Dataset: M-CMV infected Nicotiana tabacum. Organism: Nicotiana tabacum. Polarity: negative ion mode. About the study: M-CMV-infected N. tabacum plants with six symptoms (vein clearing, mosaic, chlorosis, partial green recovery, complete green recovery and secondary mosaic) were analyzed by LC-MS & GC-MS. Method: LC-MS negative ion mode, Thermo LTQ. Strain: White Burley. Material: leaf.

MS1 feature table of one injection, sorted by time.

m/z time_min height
438.7 2.65 2.5e3
711.2 2.65 1.9e3
239.0 2.65 1.9e3
353.3 2.65 1.5e3
859.4 2.65 1.2e3
421.1 2.65 1.1e3
476.3 2.65 1.1e3
269.1 2.66 9.5e3
439.1 2.66 2.7e3
409.1 2.66 2.1e3
463.3 2.66 2.1e3
395.1 2.66 2.0e3
329.1 2.66 1.9e3
418.1 2.66 1.8e3
788.2 2.66 1.7e3
235.1 2.66 1.6e3
377.1 2.66 1.3e3
335.3 2.66 1.1e3
755.1 2.66 1.0e3
728.4 2.67 1.5e3
523.4 2.67 1.2e3
571.4 2.67 1.1e3
444.6 2.67 1.1e3
178.1 2.67 1.8e3
340.3 2.67 1.7e3
573.2 2.67 1.4e3
244.2 2.67 1.3e3
641.3 2.67 1.2e3
365.2 2.68 6.2e3
461.1 2.68 3.1e3
359.2 2.68 2.8e3
609.4 2.68 2.7e3
358.3 2.68 1.3e3
382.3 2.68 1.2e3
127.0 2.69 4.3e3
453.3 2.69 3.2e3
477.0 2.69 1.9e3
471.0 2.69 1.7e3
864.1 2.69 1.3e3
751.2 2.69 1.1e3
324.3 2.69 1.1e3
275.2 2.70 1.8e3
437.3 2.70 1.5e3
385.2 2.70 1.3e3
634.3 2.70 1.1e3
269.1 2.71 5.8e3
218.2 2.71 1.2e3
755.4 2.71 1.2e3
465.2 2.71 1.1e3
610.4 2.71 1.0e3
305.1 2.71 3.3e3
619.1 2.71 2.7e3
409.3 2.71 1.4e3
459.4 2.71 1.2e3
460.4 2.72 2.0e3
271.0 2.72 1.9e3
495.3 2.73 1.0e3
595.3 2.74 2.7e3
475.3 2.74 1.8e3
96.2 2.74 1.7e3
937.2 2.74 1.7e3
236.3 2.74 1.5e3
450.3 2.74 1.3e3
132.3 2.75 5.1e3
417.3 2.75 1.7e3
367.3 2.75 1.5e3
316.2 2.75 1.3e3
615.2 2.75 1.2e3
175.1 2.75 9.8e3
517.2 2.75 3.5e3
243.1 2.75 3.5e3
237.0 2.75 3.0e3
471.3 2.75 2.1e3
649.1 2.75 1.6e3
259.0 2.75 1.1e3
371.1 2.76 4.3e3
350.2 2.76 1.8e3
769.5 2.76 1.7e3
535.2 2.76 1.1e3
351.2 2.77 2.4e3
414.5 2.77 2.2e3
347.2 2.77 2.0e3
190.3 2.77 1.7e3
501.1 2.78 6.9e3
684.1 2.78 3.9e3
291.1 2.78 2.1e3
428.2 2.78 1.1e3
521.3 2.78 1.1e3
728.4 2.79 3.2e3
224.1 2.79 1.9e3
494.3 2.79 1.7e3
341.1 2.79 1.4e3
313.1 2.79 1.4e3
826.3 2.79 1.3e3
303.2 2.79 1.2e3
827.4 2.79 1.1e3
449.2 2.80 3.4e3
441.1 2.80 2.3e3
549.2 2.80 2.1e3
160.2 2.80 1.6e3
395.3 2.80 3.1e3
394.4 2.80 1.3e3
189.1 2.81 3.4e3
697.1 2.82 3.0e3
418.1 2.82 1.1e3
663.1 2.82 1.1e3
415.1 2.83 9.3e3
474.3 2.83 6.8e3
515.0 2.83 4.2e3
323.2 2.83 2.8e3
329.1 2.83 1.7e3
362.2 2.83 1.4e3
497.3 2.83 1.3e3
766.7 2.83 1.2e3
538.4 2.83 1.1e3
279.1 2.83 9.9e2
425.2 2.84 1.7e3
846.4 2.84 1.2e3
401.2 2.84 4.6e3
566.3 2.84 2.7e3
453.4 2.84 2.7e3
639.5 2.84 2.4e3
265.2 2.84 1.7e3
501.1 2.84 1.6e3
188.2 2.84 1.0e3
395.1 2.85 3.6e3
399.2 2.85 1.5e3
267.1 2.85 1.0e3
390.4 2.85 1.0e3
398.6 2.86 4.2e3
111.1 2.86 2.6e3
263.1 2.86 2.2e3
355.0 2.86 1.7e3
435.3 2.86 1.4e3
780.2 2.86 1.0e3
303.1 2.87 7.9e3
472.4 2.87 3.0e3
479.3 2.87 2.9e3
373.2 2.87 1.8e3
247.1 2.87 1.8e3
216.1 2.87 1.6e3
498.3 2.87 1.5e3
802.3 2.87 9.8e2
254.2 2.88 6.2e3
361.3 2.88 2.1e3
510.5 2.88 1.5e3
807.3 2.88 1.4e3
412.4 2.88 1.4e3
455.2 2.88 1.3e3
391.2 2.88 1.1e3
343.2 2.88 1.0e3
649.4 2.88 1.6e3
515.4 2.88 1.2e3
593.4 2.88 1.1e3
430.4 2.89 1.8e3
836.4 2.89 1.2e3
448.5 2.89 1.2e3
837.3 2.89 1.2e3
387.2 2.90 6.4e3
431.2 2.90 2.2e3
386.5 2.90 1.8e3
477.3 2.90 1.6e3
299.2 2.90 1.6e3
392.3 2.90 1.1e3
447.3 2.90 1.0e3
229.2 2.91 4.8e3
346.1 2.91 1.1e3
641.4 2.92 5.3e3
708.5 2.92 2.1e3
563.3 2.92 2.0e3
300.2 2.92 1.5e3
663.3 2.92 1.5e3
333.2 2.92 1.2e3
436.2 2.92 1.1e3
721.3 2.92 1.0e3
284.1 2.92 4.2e3
405.2 2.92 1.7e3
495.1 2.92 1.4e3
493.3 2.92 1.3e3
320.2 2.92 1.2e3
503.9 2.92 1.2e3
301.0 2.92 1.1e3
379.1 2.92 1.1e3
483.3 2.92 1.1e3
494.5 2.92 1.0e3
855.0 2.93 2.5e3
385.2 2.93 2.1e3
235.1 2.93 1.9e3
839.0 2.93 1.7e3
272.0 2.93 1.7e3
453.2 2.93 1.6e3
440.2 2.93 1.6e3
257.2 2.93 1.5e3
351.1 2.93 1.4e3
825.2 2.93 1.4e3
506.1 2.93 1.3e3
529.9 2.93 1.3e3
572.2 2.93 1.2e3
238.0 2.93 1.1e3
716.5 2.93 1.1e3
404.5 2.93 1.1e3
475.3 2.93 1.0e3
293.1 2.94 9.6e3
600.0 2.94 9.6e3
618.2 2.94 8.1e3
243.8 2.94 7.4e3
282.1 2.94 7.4e3
259.9 2.94 7.2e3
421.2 2.94 6.9e3
602.1 2.94 5.7e3
622.2 2.94 4.2e3
234.0 2.94 3.9e3
437.1 2.94 3.8e3
261.0 2.94 3.8e3
261.9 2.94 3.5e3
438.5 2.94 3.3e3
245.0 2.94 3.2e3
636.2 2.94 3.2e3
819.1 2.94 3.2e3
236.1 2.94 3.0e3
281.3 2.94 3.0e3
259.0 2.94 2.9e3
246.1 2.94 2.4e3
423.1 2.94 2.2e3
378.1 2.94 2.1e3
823.1 2.94 2.0e3
841.2 2.94 1.9e3
258.0 2.94 1.7e3
439.3 2.94 1.6e3
638.2 2.94 1.6e3
298.1 2.94 1.5e3
364.3 2.94 1.4e3
363.2 2.94 1.3e3
212.1 2.94 1.1e3
467.2 2.94 7.7e3
175.2 2.94 4.3e3
433.3 2.94 2.8e3
305.2 2.94 2.7e3
842.2 2.94 2.2e3
607.4 2.94 2.2e3
451.1 2.94 2.0e3
857.0 2.94 1.5e3
640.1 2.94 1.4e3
332.1 2.94 1.3e3
822.2 2.94 1.2e3
561.7 2.94 1.0e3
279.1 2.94 1.0e3
215.3 2.95 3.9e3
286.1 2.95 1.5e3
331.4 2.95 1.5e3
312.1 2.95 1.4e3
484.8 2.95 1.1e3
465.3 2.96 2.0e3
350.6 2.96 1.8e3
786.4 2.96 1.2e3
479.4 2.97 1.8e3
724.2 2.97 1.8e3
237.1 2.97 1.1e3
599.2 2.97 1.1e3
414.4 2.98 5.2e3
566.4 2.98 4.5e3
519.1 2.98 2.9e3
160.3 2.98 2.3e3
340.4 2.98 1.8e3
564.4 2.98 1.0e3
855.3 2.99 5.8e3
341.3 3.00 3.8e3
907.2 3.00 1.4e3
296.3 3.00 1.3e3
366.2 3.00 1.1e3
417.2 3.01 1.8e3
334.7 3.01 1.6e3
316.3 3.01 1.6e3
557.3 3.01 1.1e3
555.0 3.01 1.0e3
329.0 3.02 9.4e3
411.3 3.02 5.2e3
331.1 3.02 4.7e3
250.2 3.02 2.7e3
482.3 3.02 2.0e3
220.1 3.02 6.4e3
385.3 3.02 3.5e3
513.5 3.02 1.0e3
449.3 3.03 3.3e3
224.1 3.03 1.7e3
738.2 3.03 1.3e3
646.3 3.03 9.9e2
477.4 3.04 6.6e3
375.1 3.04 2.5e3
205.1 3.04 2.5e3
621.2 3.04 1.6e3
287.2 3.04 1.1e3
238.4 3.04 1.1e3
299.1 3.05 3.1e3
250.9 3.05 2.8e3
453.3 3.05 2.6e3
431.2 3.05 2.4e3
253.0 3.05 2.4e3
767.0 3.05 1.6e3
383.1 3.05 1.2e3
400.3 3.05 1.2e3
273.2 3.05 1.1e3
357.3 3.06 3.2e3
305.1 3.06 1.2e3
403.3 3.06 6.0e3
368.8 3.07 5.6e3
485.3 3.07 5.4e3
643.2 3.07 4.5e3
221.1 3.07 1.8e3
293.1 3.08 3.4e3
615.2 3.08 3.3e3
684.3 3.08 3.3e3
317.3 3.08 2.5e3
429.3 3.08 2.0e3
551.3 3.08 1.6e3
342.3 3.08 1.5e3
670.3 3.08 1.2e3
647.2 3.09 6.6e3
362.2 3.09 4.8e3
315.3 3.09 3.0e3
342.6 3.09 2.7e3
444.3 3.09 2.4e3
708.4 3.09 2.1e3
747.3 3.09 1.9e3
746.2 3.09 1.6e3
421.2 3.09 1.4e3
350.5 3.09 1.3e3
448.2 3.09 1.2e3
428.5 3.09 1.0e3
249.2 3.10 3.1e3
724.3 3.10 1.8e3
415.2 3.10 1.8e3
725.4 3.10 1.7e3
730.6 3.10 1.3e3
543.0 3.10 1.1e3
341.3 3.11 2.2e3
417.3 3.11 1.9e3
437.3 3.11 1.9e3
479.3 3.11 6.4e3
646.2 3.11 2.2e3
645.2 3.12 2.8e3
435.3 3.12 1.5e3
372.4 3.12 1.3e3
430.2 3.12 1.1e3
597.8 3.12 1.0e3
317.2 3.13 3.1e3
499.1 3.13 2.3e3
319.3 3.13 1.5e3
459.2 3.13 1.2e3
450.1 3.13 1.1e3
853.3 3.14 3.9e3
471.1 3.14 1.7e3
409.3 3.14 1.6e3
500.0 3.14 1.5e3
410.3 3.14 1.1e3
214.2 3.15 6.3e3
643.2 3.15 4.5e3
869.4 3.15 2.3e3
207.1 3.15 2.3e3
160.3 3.15 1.4e3
96.2 3.15 1.4e3
498.5 3.15 1.2e3
481.3 3.16 5.3e3
329.1 3.16 2.2e3
393.3 3.16 2.1e3
776.4 3.16 1.8e3
261.2 3.16 1.8e3
268.3 3.16 1.2e3
851.5 3.16 1.2e3
328.0 3.17 5.0e3
359.3 3.17 3.8e3
335.2 3.17 3.8e3
511.1 3.17 3.7e3
475.1 3.17 3.7e3
507.2 3.17 3.4e3
305.6 3.17 3.1e3
778.9 3.17 2.3e3
316.0 3.17 1.8e3
998.8 3.17 1.5e3
289.1 3.17 1.3e3
290.0 3.17 1.2e3
463.3 3.17 1.2e3
280.1 3.17 1.1e3
542.3 3.17 1.1e3
313.0 3.18 9.0e3
509.0 3.18 5.9e3
325.9 3.18 5.3e3
281.1 3.18 5.2e3
327.3 3.18 4.2e3
752.1 3.18 3.7e3
754.2 3.18 3.5e3
673.3 3.18 3.2e3
303.9 3.18 2.7e3
777.3 3.18 2.6e3
425.2 3.18 2.4e3
527.1 3.18 2.1e3
521.2 3.18 1.9e3
750.0 3.18 1.7e3
768.1 3.18 1.6e3
495.2 3.18 1.6e3
